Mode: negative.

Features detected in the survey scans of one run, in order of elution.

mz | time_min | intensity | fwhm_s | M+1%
122.895 | 10.95 | 7.1e0 | 5 | -
265.143 | 10.96 | 2.2e1 | 5 | -
183.013 | 10.96 | 1.2e1 | 7 | -
134.990 | 10.96 | 8.7e0 | 5 | -
101.934 | 10.96 | 7.1e0 | 5 | -
168.839 | 10.97 | 1.4e1 | 4 | -
189.862 | 10.97 | 5.1e0 | 4 | -
195.807 | 10.98 | 2.9e1 | 7 | -
141.863 | 10.99 | 1.2e1 | 6 | -
206.977 | 10.99 | 1.7e1 | 8 | -
123.902 | 10.99 | 6.6e0 | 5 | -
125.927 | 11.00 | 1.3e1 | 9 | -
135.906 | 11.02 | 6.9e0 | 5 | -
103.914 | 11.02 | 6.6e0 | 5 | -
173.870 | 11.03 | 1.3e1 | 4 | -
155.871 | 11.03 | 8.1e0 | 3 | -
207.830 | 11.03 | 7.1e0 | 3 | -
405.256 | 11.04 | 2.4e1 | 4 | -
162.980 | 11.04 | 1.2e1 | 8 | -
102.950 | 11.05 | 2.2e1 | 8 | -
158.848 | 11.05 | 4.1e0 | 4 | -
124.885 | 11.05 | 3.0e0 | 4 | -
160.840 | 11.06 | 3.5e1 | 5 | -
172.829 | 11.06 | 1.8e1 | 5 | -
118.987 | 11.06 | 7.1e0 | 4 | -
265.148 | 11.07 | 1.9e1 | 4 | -
174.828 | 11.07 | 1.4e1 | 5 | -
136.895 | 11.08 | 1.4e1 | 3 | -
103.919 | 11.08 | 8.1e0 | 5 | -
117.926 | 11.09 | 2.6e1 | 4 | -
197.806 | 11.10 | 3.8e1 | 23 | -
102.945 | 11.10 | 2.2e1 | 8 | -
143.865 | 11.10 | 1.1e1 | 5 | -
114.937 | 11.10 | 1.1e1 | 8 | -
485.282 | 11.10 | 8.6e0 | 5 | -
170.832 | 11.11 | 2.5e1 | 10 | -
182.862 | 11.12 | 7.1e0 | 2 | -
126.940 | 11.12 | 6.1e0 | 6 | -
123.904 | 11.12 | 5.1e0 | 6 | -
157.864 | 11.13 | 8.1e0 | 6 | -
125.871 | 11.14 | 3.2e1 | 5 | -
174.883 | 11.14 | 8.7e0 | 9 | -
113.924 | 11.15 | 5.1e0 | 7 | -
159.868 | 11.15 | 1.1e1 | 4 | -
141.868 | 11.17 | 1.8e1 | 11 | -
129.869 | 11.17 | 8.7e0 | 7 | -
112.984 | 11.17 | 8.5e0 | 8 | -
195.810 | 11.18 | 3.2e1 | 8 | -
485.274 | 11.19 | 1.1e1 | 7 | -
201.806 | 11.19 | 8.6e0 | 4 | -
125.874 | 11.20 | 4.2e1 | 14 | -
206.970 | 11.20 | 1.5e1 | 7 | -
177.848 | 11.20 | 6.1e0 | 4 | -
197.808 | 11.24 | 3.5e1 | 5 | -
118.988 | 11.25 | 6.9e0 | 5 | -
195.806 | 11.26 | 2.8e1 | 7 | -
163.855 | 11.26 | 1.8e1 | 4 | -
102.951 | 11.27 | 1.6e1 | 5 | -
179.842 | 11.27 | 8.1e0 | 5 | -
159.860 | 11.27 | 8.1e0 | 3 | -
197.803 | 11.28 | 3.4e1 | 5 | -
172.831 | 11.28 | 2.6e1 | 12 | -
136.887 | 11.28 | 1.2e1 | 3 | -
174.833 | 11.28 | 1.1e1 | 5 | -
205.838 | 11.28 | 1.0e1 | 4 | -
174.873 | 11.28 | 7.5e0 | 6 | -
117.926 | 11.29 | 2.4e1 | 9 | -
135.896 | 11.29 | 1.1e1 | 5 | -
168.834 | 11.30 | 1.7e1 | 7 | -
128.877 | 11.30 | 4.1e0 | 6 | -
266.150 | 11.31 | 7.1e0 | 3 | -
406.256 | 11.31 | 6.3e0 | 4 | -
118.927 | 11.31 | 5.3e0 | 6 | -
199.855 | 11.32 | 1.3e1 | 4 | -
188.848 | 11.32 | 7.0e0 | 3 | -
183.011 | 11.32 | 1.3e1 | 11 | -
143.866 | 11.32 | 1.1e1 | 3 | -
179.838 | 11.33 | 8.1e0 | 7 | -
102.947 | 11.34 | 2.3e1 | 2 | -
125.927 | 11.35 | 1.2e1 | 3 | -
170.832 | 11.36 | 3.1e1 | 15 | -
159.867 | 11.36 | 1.7e1 | 5 | -
138.870 | 11.36 | 5.1e0 | 4 | -
153.872 | 11.36 | 5.1e0 | 3 | -
227.795 | 11.36 | 3.0e0 | 4 | -
162.978 | 11.37 | 1.2e1 | 6 | -
122.896 | 11.37 | 6.1e0 | 6 | -
134.986 | 11.37 | 1.0e1 | 7 | -
103.920 | 11.37 | 9.1e0 | 4 | -
155.873 | 11.37 | 7.1e0 | 8 | -
100.930 | 11.39 | 2.3e1 | 7 | -
173.874 | 11.39 | 6.7e0 | 7 | -
160.841 | 11.40 | 3.8e1 | 27 | -
134.893 | 11.40 | 2.2e1 | 11 | -
172.834 | 11.40 | 1.7e1 | 5 | -
183.016 | 11.40 | 1.4e1 | 6 | -
143.983 | 11.42 | 6.1e0 | 4 | -
126.932 | 11.42 | 5.2e0 | 6 | -
141.868 | 11.43 | 1.3e1 | 10 | -
168.838 | 11.43 | 1.7e1 | 5 | -
101.933 | 11.43 | 1.2e1 | 5 | -
125.871 | 11.44 | 4.2e1 | 5 | -
102.946 | 11.44 | 2.0e1 | 9 | -
405.261 | 11.45 | 2.7e1 | 12 | -
114.934 | 11.45 | 1.4e1 | 9 | -
103.918 | 11.46 | 8.1e0 | 3 | -
100.932 | 11.47 | 2.5e1 | 5 | -
162.984 | 11.47 | 1.3e1 | 7 | -
183.010 | 11.47 | 8.1e0 | 4 | -
141.871 | 11.48 | 1.2e1 | 3 | -
195.811 | 11.48 | 3.8e1 | 5 | -
164.836 | 11.48 | 1.2e1 | 4 | -
118.992 | 11.48 | 1.2e1 | 5 | -
174.870 | 11.48 | 1.0e1 | 3 | -
122.889 | 11.48 | 5.1e0 | 5 | -
125.929 | 11.49 | 1.2e1 | 4 | -
144.916 | 11.49 | 8.1e0 | 5 | -
297.153 | 11.50 | 2.8e1 | 5 | -
145.929 | 11.50 | 8.1e0 | 6 | -
180.854 | 11.50 | 7.1e0 | 4 | -
262.868 | 11.50 | 3.0e0 | 5 | -
134.893 | 11.52 | 3.6e1 | 10 | -
162.840 | 11.52 | 2.9e1 | 9 | -
311.159 | 11.52 | 7.3e0 | 6 | -
153.870 | 11.53 | 1.0e1 | 6 | -
143.868 | 11.53 | 8.9e0 | 7 | -
151.881 | 11.53 | 8.1e0 | 5 | -
126.880 | 11.53 | 4.1e0 | 5 | -
118.938 | 11.54 | 5.1e0 | 3 | -
168.837 | 11.55 | 1.7e1 | 3 | -
112.984 | 11.55 | 1.1e1 | 7 | -
143.984 | 11.55 | 6.1e0 | 4 | -
141.865 | 11.56 | 1.5e1 | 3 | -
146.932 | 11.56 | 1.3e1 | 2 | -
163.859 | 11.56 | 1.0e1 | 4 | -
137.007 | 11.57 | 3.6e1 | 14 | -
485.268 | 11.57 | 1.8e1 | 7 | -
136.888 | 11.58 | 1.2e1 | 15 | -
114.932 | 11.58 | 1.2e1 | 4 | -
178.870 | 11.58 | 4.1e0 | 4 | -
189.860 | 11.58 | 3.0e0 | 4 | -
117.925 | 11.59 | 2.6e1 | 3 | -
127.871 | 11.59 | 2.3e1 | 11 | -
135.895 | 11.59 | 8.5e0 | 7 | -
199.803 | 11.60 | 1.9e1 | 9 | -
100.933 | 11.61 | 2.5e1 | 3 | -
174.863 | 11.61 | 1.0e1 | 4 | -
195.811 | 11.62 | 3.5e1 | 4 | -
162.983 | 11.62 | 1.2e1 | 6 | -
160.843 | 11.64 | 3.4e1 | 6 | -
405.262 | 11.64 | 2.4e1 | 3 | -
207.829 | 11.65 | 8.1e0 | 4 | -
125.926 | 11.66 | 1.2e1 | 3 | -
201.800 | 11.67 | 8.1e0 | 3 | -
137.005 | 11.68 | 3.1e1 | 20 | -
141.864 | 11.68 | 1.3e1 | 6 | -
112.980 | 11.68 | 7.1e0 | 8 | -
173.875 | 11.68 | 4.1e0 | 4 | -
127.867 | 11.69 | 2.9e1 | 6 | -
114.941 | 11.69 | 9.1e0 | 3 | -
101.925 | 11.69 | 5.1e0 | 4 | -
197.809 | 11.70 | 4.1e1 | 4 | -
174.877 | 11.70 | 8.6e0 | 6 | -
177.835 | 11.70 | 7.1e0 | 6 | -
197.805 | 11.70 | 3.9e1 | 6 | -
124.891 | 11.70 | 3.0e0 | 3 | -
405.265 | 11.72 | 2.7e1 | 10 | -
683.466 | 11.73 | 3.0e0 | 4 | -
162.841 | 11.74 | 3.4e1 | 6 | -
134.893 | 11.74 | 2.2e1 | 5 | -
311.168 | 11.74 | 1.7e1 | 4 | -
134.986 | 11.74 | 1.1e1 | 8 | -
162.983 | 11.74 | 1.0e1 | 4 | -
160.841 | 11.75 | 2.5e1 | 3 | -
161.853 | 11.75 | 1.3e1 | 6 | -
113.929 | 11.75 | 4.1e0 | 5 | -
162.837 | 11.76 | 3.1e1 | 11 | -
982.385 | 11.76 | 3.0e0 | 4 | -
180.869 | 11.77 | 5.3e0 | 4 | -
159.862 | 11.78 | 1.3e1 | 5 | -
339.197 | 11.79 | 1.3e1 | 8 | -
103.918 | 11.80 | 1.2e1 | 7 | -
176.867 | 11.80 | 8.4e0 | 4 | -
126.881 | 11.80 | 7.1e0 | 4 | -
178.848 | 11.81 | 1.4e1 | 3 | -
145.930 | 11.81 | 1.0e1 | 7 | -
208.820 | 11.82 | 1.1e1 | 5 | -
297.152 | 11.83 | 2.0e1 | 5 | -
199.798 | 11.83 | 1.9e1 | 4 | -
146.931 | 11.83 | 8.1e0 | 3 | -
195.812 | 11.84 | 3.1e1 | 5 | -
199.844 | 11.84 | 1.6e1 | 5 | -
176.832 | 11.84 | 1.3e1 | 4 | -
141.869 | 11.85 | 1.7e1 | 9 | -
162.979 | 11.85 | 1.0e1 | 6 | -
218.860 | 11.85 | 4.2e0 | 5 | -
172.838 | 11.86 | 2.0e1 | 4 | -
169.897 | 11.86 | 5.1e0 | 3 | -
113.927 | 11.86 | 5.1e0 | 3 | -
157.863 | 11.87 | 6.1e0 | 3 | -
143.986 | 11.87 | 5.1e0 | 6 | -
101.939 | 11.88 | 8.1e0 | 5 | -
114.933 | 11.89 | 1.1e1 | 7 | -
170.832 | 11.90 | 3.4e1 | 14 | -
405.259 | 11.90 | 3.0e1 | 3 | -
159.870 | 11.90 | 1.4e1 | 5 | -
117.925 | 11.91 | 2.2e1 | 11 | -
311.161 | 11.91 | 1.8e1 | 4 | -
486.278 | 11.91 | 8.1e0 | 4 | -
118.991 | 11.91 | 6.8e0 | 4 | -
155.871 | 11.91 | 4.1e0 | 4 | -
127.869 | 11.92 | 2.3e1 | 11 | -
122.893 | 11.92 | 4.1e0 | 2 | -
103.915 | 11.92 | 8.4e0 | 3 | -
143.865 | 11.94 | 1.2e1 | 6 | -
112.984 | 11.94 | 1.2e1 | 7 | -
197.805 | 11.95 | 5.1e1 | 20 | -
168.835 | 11.95 | 2.5e1 | 14 | -
102.947 | 11.95 | 2.1e1 | 4 | -
134.990 | 11.95 | 1.2e1 | 6 | -
126.925 | 11.95 | 5.1e0 | 5 | -
118.998 | 11.95 | 5.1e0 | 5 | -
125.873 | 11.96 | 2.8e1 | 31 | -
173.870 | 11.96 | 7.1e0 | 4 | -
188.856 | 11.96 | 5.1e0 | 4 | -
126.881 | 11.96 | 4.1e0 | 10 | -
103.921 | 11.97 | 9.1e0 | 4 | -
129.867 | 11.97 | 5.1e0 | 4 | -
199.804 | 11.97 | 2.4e1 | 6 | -
114.936 | 11.97 | 1.0e1 | 4 | -
163.860 | 11.98 | 1.3e1 | 3 | -
160.840 | 11.99 | 3.3e1 | 20 | -
183.011 | 11.99 | 1.0e1 | 6 | -
117.926 | 12.01 | 2.7e1 | 13 | -
325.179 | 12.02 | 9.9e0 | 3 | -
406.268 | 12.02 | 7.1e0 | 6 | -
159.865 | 12.03 | 1.5e1 | 8 | -
272.779 | 12.03 | 7.1e0 | 2 | -
145.926 | 12.03 | 9.1e0 | 8 | -
125.929 | 12.04 | 1.5e1 | 15 | -
103.916 | 12.04 | 1.0e1 | 5 | -
144.917 | 12.04 | 6.0e0 | 4 | -
167.875 | 12.04 | 5.1e0 | 6 | -
172.828 | 12.05 | 2.3e1 | 6 | -
127.869 | 12.05 | 2.3e1 | 11 | -
125.925 | 12.05 | 1.2e1 | 7 | -
197.856 | 12.05 | 7.9e0 | 3 | -
137.007 | 12.06 | 3.8e1 | 39 | -
485.267 | 12.06 | 2.0e1 | 7 | -
114.936 | 12.08 | 1.4e1 | 4 | -
155.866 | 12.08 | 6.1e0 | 4 | -
118.930 | 12.08 | 1.0e1 | 8 | -
102.949 | 12.09 | 1.3e1 | 8 | -
339.199 | 12.09 | 1.1e1 | 5 | -
157.866 | 12.09 | 1.0e1 | 7 | -
118.989 | 12.09 | 7.1e0 | 5 | -
123.901 | 12.09 | 6.1e0 | 7 | -
187.979 | 12.09 | 6.1e0 | 5 | -
165.853 | 12.09 | 5.1e0 | 5 | -
405.259 | 12.10 | 3.0e1 | 7 | -
199.805 | 12.11 | 1.9e1 | 5 | -
205.835 | 12.11 | 9.3e0 | 4 | -
178.974 | 12.11 | 9.1e0 | 9 | -
101.933 | 12.11 | 8.2e0 | 7 | -
141.868 | 12.12 | 1.2e1 | 7 | -
134.986 | 12.12 | 9.1e0 | 8 | -
150.915 | 12.12 | 4.1e0 | 5 | -
136.888 | 12.13 | 1.4e1 | 4 | -
153.871 | 12.13 | 1.1e1 | 3 | -
197.810 | 12.14 | 3.0e1 | 6 | -
119.909 | 12.14 | 5.1e0 | 4 | -
312.163 | 12.14 | 4.1e0 | 4 | -
183.010 | 12.14 | 1.1e1 | 5 | -
208.819 | 12.14 | 9.1e0 | 2 | -
143.864 | 12.16 | 4.3e0 | 3 | -
164.835 | 12.17 | 1.0e1 | 8 | -
136.897 | 12.18 | 1.2e1 | 4 | -
199.801 | 12.19 | 2.0e1 | 8 | -
159.872 | 12.19 | 1.2e1 | 3 | -
118.901 | 12.19 | 7.1e0 | 2 | -
122.891 | 12.19 | 5.1e0 | 5 | -
134.893 | 12.20 | 3.1e1 | 30 | -
160.842 | 12.20 | 2.5e1 | 4 | -
187.979 | 12.20 | 9.1e0 | 7 | -
199.843 | 12.21 | 1.7e1 | 5 | -
162.980 | 12.24 | 1.4e1 | 8 | -
118.991 | 12.25 | 7.1e0 | 5 | -
200.858 | 12.25 | 1.1e1 | 3 | -
141.869 | 12.25 | 9.1e0 | 2 | -
170.831 | 12.29 | 3.5e1 | 16 | -
173.873 | 12.30 | 7.1e0 | 4 | -
118.935 | 12.30 | 4.1e0 | 4 | -
162.836 | 12.30 | 2.9e1 | 5 | -
102.949 | 12.30 | 1.2e1 | 6 | -
206.977 | 12.30 | 1.0e1 | 3 | -
353.203 | 12.30 | 7.1e0 | 8 | -
197.806 | 12.31 | 3.1e1 | 7 | -
201.799 | 12.31 | 8.1e0 | 2 | -
141.861 | 12.31 | 7.3e0 | 5 | -
127.870 | 12.32 | 2.1e1 | 16 | -
406.276 | 12.32 | 1.0e1 | 4 | -
164.848 | 12.32 | 7.1e0 | 5 | -
171.881 | 12.32 | 5.2e0 | 3 | -
195.808 | 12.33 | 3.3e1 | 12 | -
117.925 | 12.33 | 2.4e1 | 12 | -
209.837 | 12.33 | 5.1e0 | 4 | -
174.820 | 12.34 | 1.2e1 | 8 | -
146.935 | 12.34 | 9.1e0 | 4 | -
168.837 | 12.35 | 2.2e1 | 6 | -
174.831 | 12.35 | 1.6e1 | 4 | -
160.843 | 12.36 | 2.5e1 | 5 | -
127.867 | 12.36 | 1.7e1 | 8 | -
141.866 | 12.36 | 9.1e0 | 3 | -
134.897 | 12.36 | 2.0e1 | 4 | -
187.854 | 12.37 | 6.1e0 | 4 | -
199.803 | 12.38 | 1.9e1 | 4 | -
486.273 | 12.39 | 7.1e0 | 7 | -
189.852 | 12.39 | 6.1e0 | 5 | -
197.808 | 12.40 | 3.9e1 | 5 | -
144.930 | 12.41 | 5.1e0 | 3 | -
134.892 | 12.41 | 2.4e1 | 4 | -
501.119 | 12.41 | 3.0e0 | 4 | -
172.833 | 12.42 | 2.8e1 | 4 | -
134.985 | 12.42 | 9.1e0 | 11 | -
312.178 | 12.43 | 8.1e0 | 4 | -
272.781 | 12.43 | 6.1e0 | 5 | -
199.851 | 12.44 | 1.3e1 | 3 | -
200.853 | 12.44 | 8.0e0 | 10 | -
114.933 | 12.45 | 1.4e1 | 4 | -
103.917 | 12.45 | 1.4e1 | 5 | -
101.934 | 12.45 | 9.0e0 | 2 | -
125.928 | 12.46 | 1.5e1 | 13 | -
102.944 | 12.46 | 1.3e1 | 5 | -
159.871 | 12.46 | 1.0e1 | 8 | -
168.836 | 12.47 | 2.2e1 | 4 | -
339.197 | 12.47 | 1.3e1 | 5 | -
189.860 | 12.47 | 5.1e0 | 4 | -
309.172 | 12.49 | 1.0e1 | 5 | -
143.864 | 12.49 | 6.1e0 | 4 | -
175.872 | 12.49 | 5.1e0 | 4 | -
136.893 | 12.50 | 1.6e1 | 6 | -
174.827 | 12.50 | 1.4e1 | 7 | -
114.936 | 12.51 | 2.0e1 | 3 | -
180.858 | 12.51 | 8.1e0 | 4 | -
178.978 | 12.51 | 7.7e0 | 7 | -
125.871 | 12.52 | 2.3e1 | 9 | -
206.972 | 12.52 | 1.3e1 | 7 | -
118.935 | 12.52 | 6.8e0 | 4 | -
123.905 | 12.52 | 6.1e0 | 6 | -
160.838 | 12.54 | 2.6e1 | 7 | -
135.894 | 12.54 | 6.5e0 | 10 | -
312.167 | 12.55 | 1.1e1 | 3 | -
197.806 | 12.56 | 4.0e1 | 5 | -
173.864 | 12.56 | 9.2e0 | 2 | -
172.829 | 12.57 | 2.7e1 | 10 | -
102.947 | 12.57 | 1.7e1 | 4 | -
117.927 | 12.57 | 2.4e1 | 16 | -
199.848 | 12.57 | 1.3e1 | 3 | -
174.821 | 12.57 | 1.1e1 | 4 | -
113.927 | 12.57 | 9.1e0 | 7 | -
134.889 | 12.60 | 2.6e1 | 7 | -
129.865 | 12.61 | 5.1e0 | 5 | -
172.832 | 12.62 | 3.3e1 | 7 | -
137.008 | 12.63 | 2.7e1 | 11 | -
485.281 | 12.63 | 3.7e1 | 4 | 44
683.471 | 12.64 | 9.1e0 | 6 | -
216.851 | 12.66 | 9.1e0 | 6 | -
187.974 | 12.66 | 6.1e0 | 5 | -
183.010 | 12.67 | 1.6e1 | 8 | -
159.868 | 12.67 | 9.1e0 | 4 | -
339.190 | 12.67 | 8.1e0 | 7 | -
170.833 | 12.68 | 3.6e1 | 9 | -
118.988 | 12.68 | 8.1e0 | 4 | -
206.968 | 12.68 | 1.5e1 | 5 | -
180.856 | 12.68 | 8.1e0 | 4 | -
201.850 | 12.68 | 5.1e0 | 6 | -
486.268 | 12.70 | 2.0e1 | 4 | -
199.850 | 12.70 | 1.2e1 | 4 | -
164.843 | 12.71 | 9.1e0 | 3 | -
170.831 | 12.72 | 3.7e1 | 18 | -
174.867 | 12.72 | 1.3e1 | 4 | -
143.858 | 12.72 | 5.1e0 | 4 | -
405.264 | 12.73 | 2.9e1 | 17 | -
118.901 | 12.73 | 1.0e1 | 4 | -
145.927 | 12.73 | 7.1e0 | 6 | -
134.988 | 12.73 | 6.1e0 | 7 | -
117.929 | 12.74 | 2.3e1 | 5 | -
141.867 | 12.74 | 1.2e1 | 5 | -
153.870 | 12.74 | 8.1e0 | 5 | -
160.838 | 12.74 | 2.6e1 | 5 | -
195.810 | 12.75 | 2.4e1 | 7 | -
216.850 | 12.75 | 8.1e0 | 4 | -
174.831 | 12.76 | 1.8e1 | 4 | -
162.977 | 12.76 | 8.1e0 | 3 | -
162.837 | 12.77 | 2.3e1 | 10 | -
168.834 | 12.78 | 2.7e1 | 9 | -
325.176 | 12.78 | 1.7e1 | 4 | -
713.157 | 12.78 | 5.1e0 | 6 | -
429.799 | 12.78 | 5.1e0 | 5 | -
137.006 | 12.79 | 2.7e1 | 6 | -
